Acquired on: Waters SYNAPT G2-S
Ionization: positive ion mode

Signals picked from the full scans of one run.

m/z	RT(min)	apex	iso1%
607.177	8.58	2.4e2	-
611.218	8.58	2.2e2	-
178.076	8.59	5.2e2	-
194.106	8.59	4.0e2	-
819.865	8.59	3.1e2	-
159.115	8.59	3.0e2	-
227.177	8.59	3.0e2	-
1032.069	8.59	3.0e2	-
167.084	8.59	2.9e2	-
420.210	8.59	2.3e2	-
1109.474	8.59	2.3e2	-
197.131	8.59	4.3e2	-
535.265	8.59	4.2e2	-
181.099	8.59	4.1e2	-
553.195	8.59	4.0e2	-
251.109	8.59	3.7e2	-
554.739	8.59	3.6e2	-
607.241	8.59	3.5e2	-
800.383	8.59	3.4e2	-
143.086	8.59	3.0e2	-
474.239	8.59	2.9e2	-
1051.075	8.59	2.9e2	-
253.191	8.59	2.8e2	-
1044.062	8.59	2.6e2	-
1069.025	8.59	2.5e2	-
1013.562	8.59	2.5e2	-
1051.511	8.59	2.5e2	-
119.085	8.59	2.4e2	-
129.069	8.59	2.4e2	-
1120.466	8.59	2.3e2	68
243.172	8.59	2.2e2	-
133.100	8.59	2.2e2	-
444.247	8.59	2.1e2	-
293.222	8.60	4.8e2	-
1086.491	8.60	4.6e2	109
1061.540	8.60	3.9e2	-
518.215	8.60	3.6e2	-
1059.536	8.60	3.6e2	-
1092.569	8.60	3.4e2	-
309.254	8.60	2.8e2	-
1073.525	8.60	2.6e2	-
1137.490	8.60	2.6e2	-
533.738	8.60	2.5e2	-
611.212	8.60	2.4e2	-
501.211	8.60	2.4e2	-
1101.513	8.60	2.4e2	-
503.256	8.60	2.3e2	-
1040.086	8.60	5.3e2	101
1050.553	8.60	4.1e2	99
803.893	8.60	4.1e2	69
1059.050	8.60	4.0e2	48
208.062	8.60	3.9e2	-
562.221	8.60	3.8e2	-
1056.554	8.60	3.8e2	-
420.215	8.60	3.6e2	-
1087.611	8.60	3.2e2	-
811.883	8.60	3.0e2	-
1106.467	8.60	2.7e2	-
506.224	8.60	2.6e2	-
414.264	8.60	2.6e2	-
793.909	8.60	2.6e2	-
628.170	8.60	2.5e2	-
1057.616	8.60	2.2e2	114
1058.534	8.60	4.5e2	94
809.401	8.60	4.4e2	99
1102.514	8.60	4.0e2	63
213.161	8.60	4.0e2	-
115.053	8.60	3.8e2	-
267.096	8.60	3.6e2	-
1051.589	8.60	3.5e2	-
1071.586	8.60	3.4e2	-
239.177	8.60	3.1e2	-
185.132	8.60	3.0e2	-
1060.086	8.60	2.7e2	-
1084.664	8.60	2.6e2	-
801.395	8.60	2.2e2	-
194.108	8.61	4.6e2	-
1042.566	8.61	3.9e2	-
517.254	8.61	3.4e2	83
195.114	8.61	3.4e2	-
627.158	8.61	3.3e2	-
622.210	8.61	3.3e2	-
145.099	8.61	2.8e2	-
549.194	8.61	2.7e2	-
156.093	8.61	2.3e2	-
623.213	8.63	3.9e2	-
185.130	8.63	3.6e2	-
612.194	8.63	2.8e2	-
537.235	8.63	2.6e2	-
462.234	8.63	2.6e2	-
1075.546	8.63	2.6e2	-
586.227	8.63	2.1e2	-
171.115	8.64	5.0e2	-
444.252	8.64	3.9e2	-
519.290	8.64	3.2e2	-
823.377	8.64	2.3e2	-
1087.504	8.64	2.3e2	-
556.253	8.64	3.7e2	-
622.203	8.64	3.7e2	-
541.278	8.64	2.9e2	-
